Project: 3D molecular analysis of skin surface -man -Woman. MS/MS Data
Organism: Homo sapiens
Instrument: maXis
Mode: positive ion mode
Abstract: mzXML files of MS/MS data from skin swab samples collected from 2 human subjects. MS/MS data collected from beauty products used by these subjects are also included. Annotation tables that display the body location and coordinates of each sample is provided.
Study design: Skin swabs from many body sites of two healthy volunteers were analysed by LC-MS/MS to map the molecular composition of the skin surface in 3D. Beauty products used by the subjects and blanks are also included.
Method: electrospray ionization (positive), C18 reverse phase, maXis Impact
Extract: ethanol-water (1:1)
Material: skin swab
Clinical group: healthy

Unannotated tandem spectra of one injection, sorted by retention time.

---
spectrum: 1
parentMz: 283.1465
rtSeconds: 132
mass_to_charge: [121.0626,134.0939,143.1445,188.9534,207.1113,221.2503,223.1015,237.0835,245.1335,265.1447]
h: [66,53,62,51,51,51,59,59,66,100]

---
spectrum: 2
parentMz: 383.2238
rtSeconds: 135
mass_to_charge: [76.8737,174.1434,176.1346,234.1778,239.9976,249.1604,272.0761,340.0914,343.1193,381.3557]
h: [31,40,44,100,35,49,35,40,43,42]

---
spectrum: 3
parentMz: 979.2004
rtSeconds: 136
mass_to_charge: [382.2383,441.1841,501.1553,502.1641,503.1489,661.2902,764.6807,778.0573,920.6714,922.0348]
h: [27,26,100,41,25,22,30,27,27,33]

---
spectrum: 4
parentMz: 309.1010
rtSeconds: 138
mass_to_charge: [91.0031,110.0791,151.1297,217.1723,247.2353,256.0497,267.0571,288.0652,289.0659,307.1193]
h: [93,88,66,69,81,93,100,93,71,76]

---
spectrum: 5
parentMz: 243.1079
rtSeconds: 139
mass_to_charge: [102.0761,121.9048,129.0642,132.1056,153.0937,182.9424,188.0709,195.1730,197.1296,241.1129]
h: [34,33,36,77,53,34,36,37,100,88]

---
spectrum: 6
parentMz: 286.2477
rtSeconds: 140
mass_to_charge: [218.0296,225.2351,226.0692,244.9997,248.2471,254.0599,267.0928,271.2658,284.1599,284.3010]
h: [77,51,63,70,67,52,55,62,55,100]

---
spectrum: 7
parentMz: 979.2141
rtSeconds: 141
mass_to_charge: [146.1173,314.2211,399.0421,501.1599,501.2212,502.1628,503.1546,504.0693,707.7684,730.7299]
h: [14,19,13,100,27,52,13,13,13,14]

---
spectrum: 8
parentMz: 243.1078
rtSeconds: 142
mass_to_charge: [109.1083,129.0674,132.1035,135.0477,141.0688,145.1135,170.9776,197.1268,225.1246,241.1400]
h: [22,28,22,26,26,23,29,100,25,41]

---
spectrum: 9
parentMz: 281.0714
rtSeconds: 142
mass_to_charge: [98.9893,110.9789,153.0222,192.1047,221.0791,223.0959,232.0606,263.1106,274.1386,279.1166]
h: [62,80,60,63,68,57,67,58,68,100]

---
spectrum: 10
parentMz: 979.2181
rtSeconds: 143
mass_to_charge: [93.9697,272.6972,275.0258,410.0102,411.1595,501.1592,502.1680,623.0309,703.9830,761.4822]
h: [40,42,42,44,31,100,34,34,34,40]

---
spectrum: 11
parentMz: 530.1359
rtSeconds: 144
mass_to_charge: [207.1344,234.1054,310.1351,330.0877,359.1092,492.5010,494.0216,510.0030,521.5013,528.2267]
h: [80,95,77,96,82,95,79,86,100,100]

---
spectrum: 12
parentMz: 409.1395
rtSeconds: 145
mass_to_charge: [127.1302,154.0480,156.8918,157.0140,167.1195,183.0638,251.1185,289.1609,365.2109,407.2381]
h: [100,64,71,61,66,61,61,93,63,80]

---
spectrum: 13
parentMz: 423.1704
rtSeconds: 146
mass_to_charge: [130.0686,192.0826,223.1018,223.1731,239.0953,249.1198,315.2063,329.0544,350.0737,403.2477]
h: [71,81,81,75,86,90,73,73,83,100]

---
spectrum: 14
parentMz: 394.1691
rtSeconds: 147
mass_to_charge: [110.0696,115.0430,118.0920,130.0415,149.0217,167.0424,167.0784,195.1122,302.9469,335.1368]
h: [73,69,66,66,100,68,79,73,65,79]

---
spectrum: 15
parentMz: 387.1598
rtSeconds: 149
mass_to_charge: [149.1083,182.0874,189.1314,207.1412,208.1363,225.1498,235.0807,351.1541,371.2269,372.2255]
h: [22,21,20,84,37,26,22,22,100,26]

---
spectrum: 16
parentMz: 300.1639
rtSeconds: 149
mass_to_charge: [142.0940,167.1142,187.1169,193.1348,210.1211,257.2473,263.1245,267.1579,279.0635,291.1371]
h: [72,78,71,77,71,100,80,86,72,68]

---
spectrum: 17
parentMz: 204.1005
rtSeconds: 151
mass_to_charge: [105.0737,116.9764,123.0852,158.9626,161.1102,168.0572,169.0901,187.0966,188.0738,202.0389]
h: [48,44,35,37,38,50,100,90,36,38]

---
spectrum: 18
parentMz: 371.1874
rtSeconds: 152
mass_to_charge: [133.0885,164.0667,167.0783,173.0841,177.1130,203.1466,224.1434,225.0501,327.2068,369.1540]
h: [100,54,51,54,99,54,58,54,56,54]

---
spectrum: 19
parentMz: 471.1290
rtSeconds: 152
mass_to_charge: [140.0494,162.0818,210.9182,256.0148,283.1480,331.7096,455.2465,468.2701,468.3057,469.2345]
h: [46,38,37,42,100,37,75,42,36,45]

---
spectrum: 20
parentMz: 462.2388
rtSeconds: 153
mass_to_charge: [142.0016,146.1173,151.0809,169.0986,195.1203,346.6672,372.9841,387.0946,445.2624,454.7522]
h: [22,26,31,33,23,23,29,30,100,22]

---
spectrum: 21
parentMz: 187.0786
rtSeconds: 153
mass_to_charge: [105.0746,128.9904,151.0732,151.1151,151.9996,167.1246,169.0884,170.1052,176.0132,185.0862]
h: [63,52,49,57,48,51,100,56,69,59]

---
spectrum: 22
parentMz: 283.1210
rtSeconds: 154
mass_to_charge: [128.9859,129.0719,161.1356,163.1554,194.0737,242.0835,246.0852,259.0779,265.1366,281.1331]
h: [56,53,62,59,53,100,55,58,65,95]

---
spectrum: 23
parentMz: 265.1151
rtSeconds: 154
mass_to_charge: [93.0786,110.0207,142.0775,169.0184,172.9899,193.0831,219.0242,247.1274,249.1324,265.1184]
h: [89,77,70,72,70,100,69,75,75,80]

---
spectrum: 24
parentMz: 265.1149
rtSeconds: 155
mass_to_charge: [98.9794,135.0823,145.1015,153.0985,169.0159,170.1251,177.0287,178.0018,242.0825,249.1092]
h: [100,79,88,91,86,81,86,88,97,93]

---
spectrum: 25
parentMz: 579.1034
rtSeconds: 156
mass_to_charge: [137.0626,186.0487,220.0386,298.1611,323.1545,351.1619,365.1234,365.1577,371.0952,493.0622]
h: [90,98,74,79,76,76,83,81,100,76]

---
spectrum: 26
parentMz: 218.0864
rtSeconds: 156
mass_to_charge: [103.0537,122.9046,129.1058,141.0877,155.1095,183.1042,184.0858,199.9511,201.1150,216.1384]
h: [92,72,100,98,92,78,80,92,76,92]

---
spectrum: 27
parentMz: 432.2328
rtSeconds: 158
mass_to_charge: [123.0568,133.0877,169.0159,205.0545,207.1202,265.1580,295.0933,397.2473,415.2554,416.2548]
h: [12,28,12,12,10,12,11,12,100,12]

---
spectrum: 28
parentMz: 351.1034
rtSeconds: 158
mass_to_charge: [193.1405,229.0145,229.0868,234.7911,261.1032,278.1104,286.0860,299.0932,333.0236,349.1323]
h: [75,75,94,77,94,100,75,75,81,77]

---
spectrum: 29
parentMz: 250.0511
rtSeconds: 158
mass_to_charge: [98.9819,107.0496,113.9887,120.0748,120.9991,156.1648,193.0769,206.0446,231.0611,233.1536]
h: [69,62,75,69,72,66,64,100,69,82]

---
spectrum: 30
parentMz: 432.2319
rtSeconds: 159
mass_to_charge: [133.0870,173.0266,177.1155,245.9947,265.1678,308.1092,327.2067,370.2028,415.2562,416.2625]
h: [14,9,8,8,8,7,10,8,100,35]

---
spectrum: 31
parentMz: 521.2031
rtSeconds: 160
mass_to_charge: [187.0109,211.0995,265.1030,282.0106,300.1454,313.0582,392.0522,498.4775,519.1453,519.2924]
h: [51,100,54,50,50,50,53,52,49,68]

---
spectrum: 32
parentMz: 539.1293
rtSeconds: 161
mass_to_charge: [123.0480,161.0598,239.1261,256.0531,281.1423,282.0975,299.1492,313.0406,417.1986,468.2930]
h: [86,64,100,94,60,61,60,75,69,81]

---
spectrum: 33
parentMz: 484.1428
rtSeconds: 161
mass_to_charge: [137.0629,147.0426,158.1182,227.0370,229.0627,301.1205,439.1012,452.1756,481.2605,482.2530]
h: [51,25,24,25,27,30,24,25,100,30]

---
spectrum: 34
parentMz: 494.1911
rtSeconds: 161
mass_to_charge: [230.1695,264.0347,278.1404,299.1620,300.1025,353.1227,401.2001,417.1945,489.8106,491.3138]
h: [84,91,100,76,95,89,85,87,89,87]

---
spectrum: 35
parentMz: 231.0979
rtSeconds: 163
mass_to_charge: [85.0788,111.0817,142.9639,157.0914,169.0884,175.0799,195.0730,213.1127,215.1127,229.0767]
h: [66,51,55,47,46,63,56,100,51,53]

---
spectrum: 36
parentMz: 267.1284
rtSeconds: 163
mass_to_charge: [151.0566,185.1172,185.9918,205.0802,221.0406,226.1042,231.1248,231.1459,249.0917,251.1502]
h: [76,79,73,83,71,70,71,70,100,71]

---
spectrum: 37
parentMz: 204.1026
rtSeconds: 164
mass_to_charge: [136.0440,138.9447,158.1212,159.1125,160.0813,160.9715,171.0401,173.0621,181.0739,186.1085]
h: [40,37,100,25,33,24,23,25,22,20]

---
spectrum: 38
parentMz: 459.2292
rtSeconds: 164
mass_to_charge: [100.0814,175.0957,237.7432,265.1599,283.1609,371.2337,373.1150,383.1384,391.1940,457.2940]
h: [67,61,71,95,60,100,61,64,62,61]

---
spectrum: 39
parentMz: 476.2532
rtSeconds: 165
mass_to_charge: [133.0897,170.1250,177.1134,221.1381,310.0896,371.2258,439.1970,459.2759,460.2852,461.2932]
h: [22,10,22,11,9,17,9,100,23,11]

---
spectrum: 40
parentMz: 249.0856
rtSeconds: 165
mass_to_charge: [115.0557,122.9023,129.0698,157.1537,161.1002,171.0498,175.1088,187.0728,226.9470,230.0608]
h: [64,37,100,37,59,48,45,37,45,40]

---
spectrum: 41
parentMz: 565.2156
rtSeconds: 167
mass_to_charge: [119.1302,158.0983,173.0685,205.0605,265.0998,324.0948,378.1372,522.1336,563.1407,563.2118]
h: [69,64,64,74,64,65,77,100,82,92]

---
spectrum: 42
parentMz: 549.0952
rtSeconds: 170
mass_to_charge: [115.0879,226.1204,375.1708,377.0467,383.2086,422.1934,505.7828,544.7158,546.1958,547.2020]
h: [49,50,53,53,48,49,49,53,100,92]

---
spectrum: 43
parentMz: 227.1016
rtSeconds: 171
mass_to_charge: [121.0999,141.0571,183.9779,184.0967,205.0461,207.0545,208.1413,209.1599,211.1323,225.1101]
h: [54,58,54,64,54,60,55,100,72,64]

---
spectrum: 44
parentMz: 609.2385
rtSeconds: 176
mass_to_charge: [308.1546,321.1384,321.2061,339.1711,347.1121,439.2721,528.2908,529.6595,531.1492,607.2144]
h: [46,43,50,45,55,45,56,48,49,100]

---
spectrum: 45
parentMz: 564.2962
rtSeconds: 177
mass_to_charge: [131.0464,177.1192,204.9775,309.1848,353.2191,397.3107,412.3062,459.2764,547.3327,548.3334]
h: [22,32,20,27,38,29,20,20,100,39]

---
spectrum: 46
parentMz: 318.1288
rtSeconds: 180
mass_to_charge: [188.1066,195.0842,221.1352,271.0680,273.1180,286.0792,305.0912,307.1729,307.1789,307.6776]
h: [77,62,64,78,62,63,72,100,70,64]

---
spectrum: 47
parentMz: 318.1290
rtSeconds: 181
mass_to_charge: [119.8917,140.0801,143.1328,227.1780,249.0665,283.2018,299.1414,301.1102,307.1737,307.6781]
h: [45,44,43,44,46,42,41,45,42,100]

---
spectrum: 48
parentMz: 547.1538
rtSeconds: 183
mass_to_charge: [183.1123,267.1648,273.0984,308.1478,329.9216,375.0475,526.5041,544.1910,544.2234,544.7065]
h: [90,98,92,80,86,83,88,100,81,83]

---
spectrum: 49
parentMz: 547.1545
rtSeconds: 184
mass_to_charge: [183.0638,185.1161,193.0078,237.1912,245.0624,267.1582,285.1269,286.1357,308.0569,522.5976]
h: [45,46,55,45,43,71,100,68,46,46]

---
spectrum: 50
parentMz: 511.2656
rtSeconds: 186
mass_to_charge: [137.0580,146.0596,151.0418,167.0724,181.0553,199.1190,267.1577,268.1616,283.0109,324.0626]
h: [14,14,13,13,26,13,100,22,14,14]

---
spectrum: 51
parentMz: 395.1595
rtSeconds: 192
mass_to_charge: [211.0994,227.0673,255.0925,341.2015,344.6623,353.1942,353.3999,359.1173,363.2206,393.1826]
h: [100,60,64,56,61,56,64,55,55,93]

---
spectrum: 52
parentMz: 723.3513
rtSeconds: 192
mass_to_charge: [177.1136,192.0801,212.0589,351.1661,353.2307,395.2076,439.2727,503.0966,560.8406,682.9103]
h: [100,50,50,49,52,78,57,50,54,51]

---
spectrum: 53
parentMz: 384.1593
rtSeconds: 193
mass_to_charge: [155.1009,188.1014,190.1157,265.1616,268.1027,313.0691,373.2113,373.7134,377.2099,382.2280]
h: [30,31,30,38,32,31,100,72,29,38]

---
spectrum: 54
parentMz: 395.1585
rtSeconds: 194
mass_to_charge: [144.0776,177.1139,210.1173,221.1432,232.1275,361.2098,374.0208,388.1885,393.1591,393.1985]
h: [35,73,56,55,100,36,35,35,39,56]

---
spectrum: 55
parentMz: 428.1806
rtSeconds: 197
mass_to_charge: [188.1028,210.1186,232.1210,261.1134,417.2390,417.7413,418.2352,425.2110,425.7473,426.2516]
h: [18,21,17,15,100,77,45,23,51,31]

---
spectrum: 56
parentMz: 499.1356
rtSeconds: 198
mass_to_charge: [151.0397,175.0749,198.7740,283.1788,328.1351,331.1234,365.0976,428.2474,471.7198,496.3523]
h: [100,92,82,97,90,80,93,98,90,83]

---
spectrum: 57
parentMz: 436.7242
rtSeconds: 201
mass_to_charge: [166.0914,177.1138,210.1223,221.1369,232.1308,243.1577,254.1434,428.2593,428.7692,429.2735]
h: [39,31,40,46,29,26,37,100,32,59]

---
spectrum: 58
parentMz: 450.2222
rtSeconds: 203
mass_to_charge: [133.0892,155.0968,177.1144,199.1272,221.1404,243.1514,265.1666,439.2465,439.7445,448.2584]
h: [62,55,75,35,45,39,66,100,44,33]

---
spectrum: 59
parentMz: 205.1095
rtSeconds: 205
mass_to_charge: [99.0171,100.9954,117.9408,151.1203,161.0019,170.0189,178.1192,179.1989,185.0621,186.9594]
h: [75,100,76,65,80,69,78,64,80,95]

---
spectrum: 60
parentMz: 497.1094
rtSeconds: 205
mass_to_charge: [97.0310,151.0434,153.0617,211.0746,316.1049,423.0038,470.1646,494.2694,494.7688,495.2630]
h: [15,73,16,17,17,17,18,100,59,57]

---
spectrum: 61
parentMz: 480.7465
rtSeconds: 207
mass_to_charge: [133.0885,177.1119,221.1298,232.1316,252.1716,276.1596,320.1778,339.7266,472.2880,472.7917]
h: [43,46,54,57,63,100,52,42,58,59]

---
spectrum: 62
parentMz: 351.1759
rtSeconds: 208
mass_to_charge: [103.0700,142.0967,199.0573,262.1271,291.1919,314.0911,332.1886,337.1731,348.6976,351.1713]
h: [44,50,41,55,48,45,47,45,47,100]

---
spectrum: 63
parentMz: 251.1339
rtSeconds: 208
mass_to_charge: [107.0847,120.0836,165.1291,193.0909,194.0850,198.0393,231.1400,249.1093,249.1515,251.1326]
h: [76,59,51,100,69,50,66,57,94,66]

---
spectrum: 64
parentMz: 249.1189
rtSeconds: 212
mass_to_charge: [106.0288,161.0045,169.1222,186.1032,205.8793,215.0137,232.0775,247.1036,247.1422,249.1228]
h: [67,82,82,100,84,68,100,74,77,74]

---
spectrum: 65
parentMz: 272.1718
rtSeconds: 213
mass_to_charge: [119.0891,143.0306,147.0853,155.0651,171.0834,171.1210,178.0631,187.0574,191.0114,215.0779]
h: [49,42,82,42,100,52,42,52,48,47]

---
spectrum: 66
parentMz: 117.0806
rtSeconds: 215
mass_to_charge: [89.0620,91.0716,110.9744]
h: [100,96,100]

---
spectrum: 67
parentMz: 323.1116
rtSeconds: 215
mass_to_charge: [100.9734,139.0387,151.0811,151.1129,164.0797,167.0940,171.1028,231.1492,251.2026,304.1469]
h: [100,92,96,90,92,85,94,100,90,98]

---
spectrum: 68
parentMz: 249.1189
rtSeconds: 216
mass_to_charge: [103.8839,141.0903,174.1176,181.0768,204.0756,223.8340,232.0730,235.1270,247.0871,247.1420]
h: [40,83,78,79,91,93,72,100,57,69]

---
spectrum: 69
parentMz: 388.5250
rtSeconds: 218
mass_to_charge: [133.0879,145.0154,146.0959,155.1056,177.1137,199.1272,219.1099,221.1414,243.1487,250.8194]
h: [44,28,28,39,49,100,32,49,53,29]

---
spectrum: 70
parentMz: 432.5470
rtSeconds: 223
mass_to_charge: [124.0838,133.0885,146.0997,155.1011,177.1136,199.1281,221.1389,232.1305,243.1525,265.1680]
h: [30,74,31,53,100,68,92,28,95,29]

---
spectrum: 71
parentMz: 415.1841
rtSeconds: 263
mass_to_charge: [107.0870,135.0481,171.1068,175.1067,205.0979,258.2945,300.1035,368.2077,399.1351,413.2598]
h: [77,74,97,70,83,85,75,84,71,100]

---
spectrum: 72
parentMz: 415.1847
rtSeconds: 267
mass_to_charge: [109.0690,133.0892,134.1128,227.1335,263.0885,287.1041,336.2094,354.0103,364.2918,413.2938]
h: [100,93,83,83,80,88,83,81,95,85]

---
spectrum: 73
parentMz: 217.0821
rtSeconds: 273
mass_to_charge: [145.1163,146.9947,159.0234,174.9960,189.1239,191.0639,211.0691,215.0898]
h: [27,54,41,100,36,37,41,46]

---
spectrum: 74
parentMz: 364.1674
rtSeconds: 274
mass_to_charge: [102.9975,161.0376,218.1157,221.0767,223.1352,249.1300,250.0922,270.9098,273.1846,327.2074]
h: [81,90,100,81,76,76,93,86,97,81]

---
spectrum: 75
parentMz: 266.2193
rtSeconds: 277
mass_to_charge: [114.8938,143.1140,163.1201,176.0031,185.2003,215.1423,232.7315,233.1902,234.2277,248.1318]
h: [82,66,79,100,44,60,81,82,68,53]

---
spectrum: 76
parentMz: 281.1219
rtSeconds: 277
mass_to_charge: [101.0795,152.0712,181.1064,183.9161,204.0672,211.0788,236.1506,248.1632,273.1613,279.1176]
h: [38,35,34,35,34,100,35,34,40,34]

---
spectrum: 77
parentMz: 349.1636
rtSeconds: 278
mass_to_charge: [131.0878,167.0426,191.1904,233.0413,252.1167,292.3651,293.1586,313.1539,333.1980,347.1879]
h: [80,100,92,62,89,82,75,64,70,61]

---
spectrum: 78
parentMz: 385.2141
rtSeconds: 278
mass_to_charge: [153.0889,195.1152,219.1867,236.9189,251.1033,275.2045,277.0002,350.2830,366.1555,383.2512]
h: [63,64,87,78,82,65,69,63,64,100]

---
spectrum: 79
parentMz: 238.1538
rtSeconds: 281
mass_to_charge: [111.0797,112.9924,132.9858,133.0776,133.1104,155.1792,181.0152,218.1153,222.1786,223.0159]
h: [89,84,61,64,100,67,61,98,61,61]

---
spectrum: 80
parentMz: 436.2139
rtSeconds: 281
mass_to_charge: [123.0857,190.0389,265.1454,268.1646,303.1828,336.1253,390.2735,393.0109,405.2050,434.2525]
h: [65,77,75,67,69,65,64,68,79,100]

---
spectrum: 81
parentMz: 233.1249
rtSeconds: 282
mass_to_charge: [131.0012,132.9882,151.0152,160.0287,191.1279,200.0359,200.1344,202.1073,231.0882,231.1493]
h: [52,45,40,45,100,46,51,53,50,64]

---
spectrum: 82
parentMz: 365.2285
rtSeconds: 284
mass_to_charge: [107.0499,125.0989,160.8128,195.1265,253.1196,275.1189,327.2531,346.2497,347.1984,363.1938]
h: [68,62,63,64,67,66,60,84,81,100]

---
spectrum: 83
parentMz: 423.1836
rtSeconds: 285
mass_to_charge: [329.0951,332.1856,346.2608,349.1369,384.2621,401.2012,407.2794,421.2204,421.2840,421.3524]
h: [36,30,31,30,28,28,28,100,27,33]

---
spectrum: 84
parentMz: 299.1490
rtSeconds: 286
mass_to_charge: [86.1212,99.8886,111.0904,240.2341,247.1800,251.1257,255.0994,257.2542,267.1362,297.2452]
h: [44,34,46,100,42,35,47,57,39,35]

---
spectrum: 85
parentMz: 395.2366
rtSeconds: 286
mass_to_charge: [183.0724,211.1300,231.1260,233.1996,309.0681,330.0599,337.2324,359.2576,377.2692,379.2664]
h: [66,79,63,65,68,77,57,60,63,100]

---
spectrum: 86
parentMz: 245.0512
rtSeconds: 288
mass_to_charge: [135.0017,153.0619,171.0223,184.0673,205.1405,207.1150,217.9098,223.0013,226.1747,228.0974]
h: [60,67,100,57,70,80,60,68,58,100]

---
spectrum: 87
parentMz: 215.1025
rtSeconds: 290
mass_to_charge: [105.0578,105.9183,125.1123,171.0907,173.0821,175.0777,181.0824,213.1475]
h: [50,28,26,66,100,91,52,60]

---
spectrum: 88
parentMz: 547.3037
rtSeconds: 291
mass_to_charge: [125.0033,191.1190,226.1210,243.1538,335.1741,353.7224,401.9072,505.6766,545.2096,545.3370]
h: [67,62,70,62,91,85,62,60,62,100]

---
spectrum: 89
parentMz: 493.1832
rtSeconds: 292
mass_to_charge: [127.1239,133.1123,209.1221,276.2823,338.1138,348.9587,361.2144,389.1977,458.3175,491.2404]
h: [61,84,62,57,57,60,68,64,65,100]

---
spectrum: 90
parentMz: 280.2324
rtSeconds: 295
mass_to_charge: [97.1037,122.0349,135.1220,151.0423,187.9980,233.0537,233.1114,260.1176,265.2233,278.0946]
h: [88,68,100,95,65,63,77,93,82,68]

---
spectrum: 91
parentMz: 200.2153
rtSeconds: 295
mass_to_charge: [107.0046,122.9468,123.1168,127.1059,134.8376,155.1075,158.0086,169.1587,186.1225]
h: [84,100,67,93,11,73,76,89,84]

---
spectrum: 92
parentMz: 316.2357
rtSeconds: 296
mass_to_charge: [93.0676,95.0864,235.2679,250.2540,263.2471,269.2614,280.2641,281.2720,298.2796,301.2907]
h: [8,8,9,11,9,9,100,19,19,8]

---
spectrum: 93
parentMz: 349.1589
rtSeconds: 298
mass_to_charge: [110.1067,184.8865,217.0853,279.9032,291.0602,328.0851,333.2040,336.1514,346.3062,347.1850]
h: [54,62,58,53,57,63,60,77,62,100]

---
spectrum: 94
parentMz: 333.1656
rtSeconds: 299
mass_to_charge: [77.0119,125.0990,229.0214,244.9977,286.0803,290.1917,314.2012,316.2856,331.1844,333.1650]
h: [64,66,60,65,60,58,66,51,77,100]

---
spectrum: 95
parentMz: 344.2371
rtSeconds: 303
mass_to_charge: [110.0899,165.1243,221.1033,227.0556,228.0614,240.2396,251.0006,269.0294,270.3236,289.2159]
h: [93,84,100,79,80,80,77,82,95,100]

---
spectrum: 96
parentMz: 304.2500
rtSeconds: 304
mass_to_charge: [209.0443,211.9751,223.2005,256.2750,267.0255,268.2636,269.2753,281.1197,286.2728,287.2007]
h: [27,28,27,47,24,100,30,25,76,43]

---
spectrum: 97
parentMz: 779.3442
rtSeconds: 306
mass_to_charge: [249.0890,281.1696,382.1659,405.2254,491.1429,543.1108,585.2136,717.8611,775.4643,777.4532]
h: [58,58,57,100,64,66,59,68,68,80]

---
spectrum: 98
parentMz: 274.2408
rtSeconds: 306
mass_to_charge: [123.0770,126.0691,133.1076,156.1104,160.0011,212.9963,239.1974,257.2647,269.7479,272.3073]
h: [85,100,94,100,94,88,94,77,79,88]

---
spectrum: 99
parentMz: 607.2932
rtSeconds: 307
mass_to_charge: [189.0611,213.1098,303.1591,349.1669,509.3488,564.5336,600.2249,604.3718,605.3281,605.4487]
h: [63,62,74,71,65,65,76,100,73,65]

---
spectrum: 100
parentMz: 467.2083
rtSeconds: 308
mass_to_charge: [107.0891,191.0695,211.0751,293.1555,367.2498,393.1142,398.2648,446.1748,448.9875,465.2394]
h: [44,42,42,42,42,47,50,50,45,100]
